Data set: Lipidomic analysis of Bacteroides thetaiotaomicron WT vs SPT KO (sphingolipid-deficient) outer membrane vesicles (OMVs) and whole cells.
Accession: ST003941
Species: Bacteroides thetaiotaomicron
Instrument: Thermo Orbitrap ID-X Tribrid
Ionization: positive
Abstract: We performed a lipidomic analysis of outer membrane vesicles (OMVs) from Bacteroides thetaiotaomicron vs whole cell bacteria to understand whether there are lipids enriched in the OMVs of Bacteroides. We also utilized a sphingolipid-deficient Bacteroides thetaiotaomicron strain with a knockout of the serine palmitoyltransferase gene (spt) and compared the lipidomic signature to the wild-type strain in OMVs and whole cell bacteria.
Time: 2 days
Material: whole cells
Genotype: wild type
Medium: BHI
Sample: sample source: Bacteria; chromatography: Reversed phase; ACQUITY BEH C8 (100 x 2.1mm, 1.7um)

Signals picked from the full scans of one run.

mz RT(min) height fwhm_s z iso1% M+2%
612.531 8.21 1.3e5 3 - - -
743.439 8.21 1.3e5 5 - - -
663.977 8.21 1.2e5 2 - - -
542.478 8.22 4.5e5 6 1 41 -
1376.914 8.22 4.2e5 3 1 131 -
763.463 8.22 3.7e5 10 - - -
712.943 8.22 3.5e5 9 - - -
1310.981 8.22 3.5e5 3 1 82 31
1239.944 8.22 3.5e5 4 1 76 -
1370.434 8.22 3.1e5 3 - - -
1388.406 8.22 2.7e5 3 1 68 -
1355.948 8.22 2.5e5 4 - - -
1048.179 8.22 2.3e5 6 2 111 -
689.482 8.22 1.6e5 5 - - -
1389.911 8.22 1.5e5 4 - - -
995.719 8.22 1.4e5 2 - - -
628.960 8.22 1.3e5 2 - - -
1044.686 8.22 1.3e5 5 - - -
777.936 8.22 1.3e5 2 - - -
1063.659 8.22 1.2e5 7 - - -
683.568 8.22 1.0e5 2 - - -
710.462 8.22 9.4e4 5 - - -
228.196 8.22 9.2e4 22 - - -
1035.184 8.23 3.6e5 3 - - -
1027.703 8.23 3.0e5 4 - - -
1046.175 8.23 3.0e5 4 - - -
702.940 8.23 2.9e5 4 - - -
1356.282 8.23 2.7e5 2 - - -
1384.002 8.23 2.4e5 5 1 82 -
1088.904 8.23 2.4e5 3 1 60 -
1356.616 8.23 2.0e5 2 - - -
785.445 8.23 1.4e5 10 - - -
1302.015 8.23 1.2e5 2 1 130 -
960.200 8.23 1.1e5 2 - - -
351.723 8.23 1.0e5 5 - - -
637.306 8.23 9.5e4 5 - - -
1338.965 8.23 5.8e5 3 2 123 -
722.545 8.23 4.0e5 4 1 41 -
1349.455 8.23 3.0e5 3 - - -
1361.269 8.23 2.3e5 3 3 157 -
1372.435 8.23 1.9e5 4 - - -
221.386 8.23 1.8e5 2 - - -
1230.978 8.23 1.7e5 2 1 82 -
1342.506 8.23 1.2e5 3 - - -
1382.921 8.23 1.2e5 2 - - -
332.245 8.23 1.2e5 2 - - -
659.195 8.23 1.1e5 2 - - -
1023.220 8.23 1.0e5 3 - - -
331.994 8.23 9.7e4 2 - - -
1067.170 8.23 9.3e4 3 - - -
1034.180 8.24 5.3e5 3 2 100 -
1348.620 8.24 4.2e5 3 3 226 -
1010.724 8.24 3.8e5 3 2 133 -
1304.995 8.24 3.1e5 2 - - -
1132.446 8.24 2.2e5 3 3 123 -
1370.935 8.24 2.1e5 3 - - -
1356.960 8.24 1.9e5 3 - - -
1007.222 8.24 1.8e5 2 2 91 -
1353.272 8.24 1.7e5 2 3 146 -
1046.677 8.24 1.7e5 4 - - -
752.543 8.24 1.3e5 5 - - -
1310.044 8.24 1.0e5 2 - - -
221.275 8.24 9.0e4 2 - - -
1082.676 8.24 7.8e4 5 - - -
1368.931 8.24 4.6e5 4 2 121 -
1348.287 8.24 4.3e5 2 - - -
1377.415 8.24 4.2e5 4 1 71 -
1176.935 8.24 3.9e5 2 - - -
1045.172 8.24 3.7e5 4 2 134 -
1342.466 8.24 2.7e5 3 2 116 -
507.441 8.24 2.5e5 5 - - -
1332.027 8.24 2.5e5 2 1 105 -
1028.203 8.24 2.3e5 3 1 78 96
1378.920 8.24 2.2e5 2 1 118 -
1353.455 8.24 2.2e5 3 2 187 -
1380.423 8.24 2.2e5 5 2 127 -
697.955 8.24 1.7e5 5 2 89 -
1189.951 8.24 1.5e5 2 - - -
911.284 8.24 1.5e5 3 - - -
1200.924 8.24 1.4e5 5 - - -
268.265 8.24 1.2e5 2 - - -
1363.272 8.24 1.0e5 2 - - -
1028.699 8.24 9.9e4 3 2 181 -
356.352 8.24 8.9e4 5 - - -
1037.189 8.25 5.4e5 5 2 113 -
678.982 8.25 4.4e5 3 2 83 -
693.473 8.25 3.3e5 8 1 35 -
568.530 8.25 2.9e5 3 1 41 -
1387.906 8.25 2.5e5 4 1 103 -
1021.714 8.25 2.5e5 3 2 106 -
736.433 8.25 2.4e5 3 2 85 -
1035.685 8.25 2.2e5 4 1 49 -
1364.445 8.25 2.1e5 2 1 50 -
1373.435 8.25 1.9e5 3 2 143 -
1032.705 8.25 1.5e5 4 2 138 -
1383.424 8.25 1.5e5 3 2 85 -
1079.166 8.25 1.1e5 4 - - -
293.175 8.25 7.7e4 22 - - -
712.442 8.26 5.2e5 7 - - -
705.949 8.26 2.8e5 5 - - -
1049.184 8.26 1.9e5 5 - - -
1234.030 8.26 1.6e5 2 1 99 -
833.400 8.26 1.6e5 13 - - -
689.973 8.26 1.6e5 6 - - -
770.928 8.26 1.5e5 3 - - -
1040.691 8.26 1.4e5 5 1 88 -
393.699 8.26 1.4e5 9 - - -
1066.668 8.26 9.3e4 3 - - -
555.444 8.26 4.9e5 3 1 36 -
590.481 8.26 3.6e5 3 1 34 -
1394.923 8.26 1.5e5 9 - - -
317.215 8.26 1.2e5 3 - - -
590.512 8.26 1.1e5 5 - - -
1063.156 8.26 9.6e4 2 - - -
709.487 8.26 7.9e4 5 - - -
739.441 8.27 1.9e5 2 2 57 -
562.518 8.27 1.4e5 3 - - -
776.443 8.27 1.4e5 5 - - -
628.599 8.27 1.2e5 5 - - -
1079.667 8.27 1.2e5 7 - - -
732.451 8.27 9.4e4 3 - - -
840.560 8.27 7.8e4 3 - - -
1100.158 8.27 7.5e4 2 - - -
540.535 8.28 5.3e5 3 1 39 -
581.454 8.28 1.5e5 2 1 58 -
742.500 8.28 1.3e5 2 1 48 -
1107.881 8.28 1.3e5 2 1 63 72
699.490 8.28 8.2e4 7 1 63 -
771.429 8.28 4.0e5 12 - - -
593.476 8.28 2.6e5 3 - - -
1033.862 8.28 2.2e5 5 1 54 -
1093.899 8.28 1.9e5 2 1 80 -
1074.962 8.28 1.8e5 5 1 73 37
576.499 8.28 1.4e5 3 1 52 -
914.399 8.28 1.1e5 3 - - -
777.434 8.28 1.1e5 3 - - -
754.418 8.28 8.8e4 3 - - -
592.494 8.29 3.3e5 3 1 51 -
1105.920 8.29 2.9e5 2 1 59 35
668.619 8.29 2.7e5 3 1 36 -
588.520 8.29 2.2e5 3 1 48 -
584.562 8.29 2.1e5 2 - - -
806.397 8.29 1.5e5 14 - - -
828.561 8.29 1.5e5 6 1 45 -
572.508 8.29 1.3e5 4 - - -
1118.988 8.29 1.3e5 2 1 59 -
1176.936 8.30 4.1e5 3 1 69 39
1198.918 8.30 3.5e5 6 1 83 -
939.687 8.30 2.7e5 3 2 100 -
838.413 8.30 2.4e5 7 1 41 -
611.420 8.30 2.2e5 5 1 41 -
948.786 8.30 1.6e5 5 1 57 -
1220.900 8.30 1.4e5 3 1 88 -
1100.662 8.30 1.3e5 4 - - -
811.534 8.30 1.1e5 3 - - -
679.407 8.30 1.1e5 5 - - -
962.172 8.30 1.0e5 3 - - -
737.516 8.30 8.2e4 6 - - -
969.166 8.30 8.0e4 3 - - -
951.180 8.30 7.8e4 5 2 98 -
607.945 8.30 3.6e5 3 2 80 -
597.404 8.30 3.2e5 5 - - -
734.533 8.30 2.7e5 3 1 41 -
1063.851 8.30 2.5e5 5 1 66 -
551.504 8.30 1.6e5 7 - - -
900.384 8.30 1.4e5 5 1 37 -
1214.883 8.30 1.2e5 3 - - -
1102.957 8.30 8.8e4 5 1 87 -
979.655 8.30 8.2e4 3 2 110 -
571.505 8.31 3.3e5 5 - - -
598.504 8.31 2.0e5 3 1 38 -
544.494 8.31 1.4e5 5 1 43 -
637.424 8.31 1.3e5 3 - - -
665.392 8.31 1.2e5 6 - - -
1365.990 8.31 7.7e4 2 - - -
595.504 8.31 7.7e4 2 - - -
1162.066 8.32 2.5e5 2 1 77 28
520.436 8.32 1.3e5 3 - - -
874.385 8.32 1.3e5 7 1 44 -
603.421 8.32 1.3e5 6 - - -
736.513 8.32 1.2e5 9 - - -
608.502 8.32 1.1e5 3 - - -
663.462 8.32 7.5e4 3 - - -
680.547 8.32 4.7e5 3 1 50 -
1059.878 8.32 4.1e5 3 1 71 26
547.434 8.32 2.1e5 7 - - -
714.507 8.32 1.9e5 3 1 54 -
507.441 8.32 1.9e5 3 1 30 -
669.541 8.32 1.2e5 4 - - -
852.429 8.32 1.2e5 6 - - -
807.401 8.32 8.3e4 5 - - -
257.211 8.33 2.6e5 5 - - -
536.165 8.33 2.2e5 3 - - -
538.163 8.33 7.6e4 3 - - -
598.408 8.34 1.1e5 5 - - -
580.494 8.34 9.6e4 3 - - -
761.460 8.34 8.5e4 8 - - -
634.481 8.35 3.8e5 3 1 43 -
716.230 8.35 7.9e4 3 - - -
760.489 8.35 7.7e4 3 - - -
492.441 8.35 1.8e5 3 1 37 -
1009.841 8.35 1.4e5 3 1 85 36
332.892 8.35 1.2e5 9 - - -
475.415 8.35 9.6e4 3 1 42 -
609.449 8.36 5.7e5 3 1 46 -
604.494 8.36 3.1e5 3 1 42 -
597.449 8.36 2.7e5 7 1 43 -
1121.894 8.36 7.6e4 3 1 82 -
585.449 8.36 7.5e4 5 1 41 -
313.274 8.37 5.0e5 5 1 25 -
497.397 8.37 1.7e5 5 1 29 -
724.489 8.37 1.0e5 3 1 56 -
751.534 8.38 2.2e5 3 1 44 -
282.204 8.38 1.2e5 9 - - -
338.909 8.38 1.1e5 8 - - -
805.538 8.38 1.1e5 3 1 51 -
1371.054 8.38 9.6e4 3 1 74 -
324.893 8.38 9.3e4 9 - - -
881.492 8.38 9.0e4 3 1 47 -
715.995 8.38 8.2e4 3 2 100 -
889.491 8.38 7.4e4 3 - - -
745.517 8.39 3.5e5 3 1 43 -
813.504 8.39 2.8e5 3 1 39 11
791.523 8.39 2.2e5 3 1 43 -
875.475 8.39 1.4e5 3 1 39 -
705.004 8.39 1.3e5 2 2 70 -
748.489 8.39 1.1e5 3 1 40 -
827.520 8.39 8.5e4 2 1 48 -
566.551 8.39 7.8e4 3 1 47 -
443.304 8.39 8.5e4 7 - - -
633.507 8.40 1.3e5 3 1 47 -
1116.972 8.40 8.0e4 6 1 94 -
400.879 8.41 1.5e5 9 - - -
468.867 8.41 9.2e4 7 - - -
282.905 8.41 7.5e4 9 - - -
606.441 8.41 4.3e5 3 1 39 7
604.528 8.41 3.5e5 5 1 33 -
674.428 8.41 2.1e5 3 1 43 -
326.269 8.41 1.2e5 3 - - -
677.478 8.41 1.2e5 3 - - -
736.398 8.41 1.0e5 3 1 69 -
256.906 8.41 9.3e4 7 - - -
454.867 8.41 9.0e4 5 - - -
742.416 8.41 8.0e4 3 1 51 -
454.851 8.41 7.6e4 7 - - -
564.535 8.42 1.9e5 4 1 44 -
656.557 8.42 1.7e5 3 1 36 -
612.458 8.42 1.5e5 3 1 37 -
457.272 8.42 9.5e4 6 - - -
270.921 8.42 9.4e4 9 - - -
310.936 8.42 9.3e4 10 - - -
688.444 8.42 9.2e4 3 1 33 -
1073.893 8.43 3.5e5 3 1 71 26
505.423 8.43 1.6e5 3 1 35 -
577.423 8.43 1.1e5 3 1 44 -
573.449 8.43 9.6e4 6 1 35 -
455.313 8.44 1.6e5 7 1 38 -
452.870 8.44 9.7e4 6 - - -
979.758 8.44 9.4e4 2 1 54 -
297.243 8.44 9.3e4 8 - - -
386.864 8.44 8.7e4 9 - - -
318.876 8.44 7.8e4 8 - - -
712.489 8.46 2.8e5 2 1 51 -
576.533 8.46 2.7e5 3 - - -
928.415 8.46 1.2e5 2 - - -
1421.951 8.46 5.2e5 2 1 70 -
846.412 8.46 4.9e5 6 1 52 -
798.457 8.46 4.8e5 6 - - -
1069.203 8.46 4.1e5 4 2 117 -
852.429 8.46 3.7e5 7 - - -
784.943 8.46 2.3e5 4 - - -
820.412 8.46 2.0e5 7 - - -
801.432 8.46 1.5e5 7 1 75 -
888.400 8.46 1.5e5 2 - - -
690.973 8.46 1.3e5 2 - - -
1087.189 8.46 1.2e5 5 - - -
789.427 8.46 9.2e4 1 - - -
661.513 8.47 5.3e5 3 1 51 -
726.959 8.47 5.2e5 4 2 62 -
1370.013 8.47 3.1e5 2 - - -
753.456 8.47 2.7e5 5 2 112 -
1084.682 8.47 2.7e5 2 1 28 -
1419.950 8.47 2.5e5 3 - - -
720.465 8.47 2.2e5 4 2 45 -
768.434 8.47 1.9e5 4 2 65 -
1100.189 8.47 1.7e5 3 2 195 -
861.431 8.47 1.6e5 5 - - -
1118.176 8.47 1.2e5 3 2 134 -
653.547 8.47 1.2e5 5 - - -
434.335 8.47 1.1e5 3 - - -
1390.483 8.48 3.8e5 3 - - -
1400.471 8.48 3.6e5 3 - - -
1050.229 8.48 3.4e5 3 2 101 -
750.950 8.48 3.0e5 3 - - -
1028.246 8.48 2.7e5 2 2 84 -
1409.456 8.48 2.4e5 3 - - -
1437.432 8.48 2.2e5 3 2 109 -
1403.956 8.48 2.2e5 2 - - -
1155.472 8.48 2.0e5 2 3 132 -
1317.030 8.48 2.0e5 3 1 93 -
1420.449 8.48 1.5e5 3 - - -
775.442 8.48 1.5e5 3 - - -
421.323 8.48 1.4e5 3 - - -
400.707 8.48 1.3e5 5 - - -
1385.069 8.48 1.3e5 3 - - -
1108.685 8.48 1.2e5 3 2 108 -
775.491 8.48 1.1e5 3 - - -
780.453 8.48 1.1e5 4 - - -
1394.620 8.48 1.0e5 2 - - -
358.731 8.48 8.8e4 4 - - -
1404.946 8.48 5.2e5 3 2 171 -
1055.204 8.48 5.2e5 3 2 101 -
736.560 8.48 4.5e5 3 1 43 -
1381.638 8.48 4.0e5 2 1 47 64
716.955 8.48 3.9e5 3 - - -
1382.308 8.48 3.6e5 2 - - -
1376.317 8.48 3.3e5 2 3 127 -
1245.993 8.48 3.2e5 3 1 82 34
1396.293 8.48 3.0e5 2 - - -
1396.628 8.48 2.8e5 2 3 334 -
1416.276 8.48 2.5e5 2 - - -
1478.915 8.48 2.2e5 3 1 79 -
1404.290 8.48 2.1e5 2 - - -
1409.279 8.48 2.0e5 2 - - -
1175.457 8.48 1.5e5 2 - - -
1433.923 8.48 1.5e5 2 2 214 -
724.477 8.48 1.5e5 3 - - -
1409.954 8.48 1.4e5 3 - - -
339.002 8.48 1.3e5 2 - - -
1107.699 8.48 1.2e5 3 - - -
468.390 8.48 1.1e5 4 - - -
1454.918 8.48 1.1e5 3 2 111 -
1062.223 8.48 9.0e4 3 - - -
458.348 8.48 8.2e4 6 - - -
1415.936 8.49 5.5e5 3 1 111 62
709.475 8.49 4.5e5 3 2 45 -
1416.437 8.49 4.5e5 3 2 135 -
1389.301 8.49 3.3e5 2 - - -
1377.486 8.49 3.2e5 2 - - -
1039.237 8.49 3.0e5 3 2 91 -
1418.945 8.49 2.5e5 3 2 88 -
1389.636 8.49 2.3e5 2 3 312 -
1390.983 8.49 2.2e5 3 - - -
1410.957 8.49 2.2e5 3 - - -
1356.912 8.49 2.0e5 2 - - -
1382.975 8.49 1.6e5 2 - - -
1347.041 8.49 1.4e5 2 - - -
791.951 8.49 1.2e5 3 - - -
1413.934 8.49 1.1e5 2 - - -
738.953 8.49 9.0e4 4 2 127 -
1088.191 8.49 9.0e4 3 - - -
304.284 8.49 8.2e4 3 - - -
737.449 8.50 5.4e5 5 1 45 -
750.448 8.50 3.2e5 3 - - -
1059.718 8.50 3.1e5 3 - - -
1070.207 8.50 2.7e5 4 2 65 -
521.457 8.50 2.4e5 8 1 41 -
1065.207 8.50 1.9e5 3 2 158 -
377.704 8.50 1.9e5 5 2 47 -
1061.722 8.50 1.5e5 4 - - -
690.472 8.50 1.5e5 1 - - -
1029.724 8.50 1.3e5 3 - - -
1423.605 8.50 1.1e5 3 3 151 -
434.882 8.50 1.1e5 6 - - -
853.433 8.50 8.8e4 11 - - -
582.546 8.50 3.7e5 3 - - -
799.461 8.50 2.1e5 5 - - -
691.524 8.50 1.4e5 2 - - -
757.456 8.50 1.3e5 3 - - -
752.603 8.50 8.5e4 3 - - -
1226.950 8.51 3.2e5 3 1 67 24
860.428 8.51 3.0e5 5 - - -
582.509 8.51 2.7e5 3 1 41 -
1262.061 8.51 2.0e5 3 1 73 -
1087.691 8.51 1.6e5 3 - - -
821.416 8.51 1.3e5 3 - - -
914.399 8.51 1.2e5 8 - - -
1085.183 8.51 1.2e5 3 - - -
964.386 8.51 8.9e4 5 - - -
1118.987 8.51 8.1e4 2 - - -
752.431 8.51 7.8e4 5 - - -
779.450 8.52 1.8e5 7 - - -
790.459 8.52 1.4e5 7 - - -
1248.931 8.52 1.0e5 2 1 87 -
642.614 8.52 9.9e4 2 - - -
1121.684 8.52 9.8e4 3 - - -
950.370 8.52 8.7e4 6 - - -
787.450 8.52 7.6e4 3 - - -
1087.909 8.52 5.4e5 6 1 65 29
1102.992 8.52 1.8e5 2 - - -
866.445 8.52 1.7e5 6 - - -
888.400 8.52 1.5e5 4 - - -
1412.033 8.52 1.3e5 3 1 83 -
756.516 8.52 1.2e5 2 - - -
928.416 8.52 1.1e5 5 - - -
1130.987 8.52 7.9e4 3 - - -
920.416 8.53 9.4e4 5 - - -
902.416 8.53 7.7e4 6 - - -
1000.678 8.53 7.7e4 3 2 66 -
1242.915 8.53 1.5e5 3 1 70 -
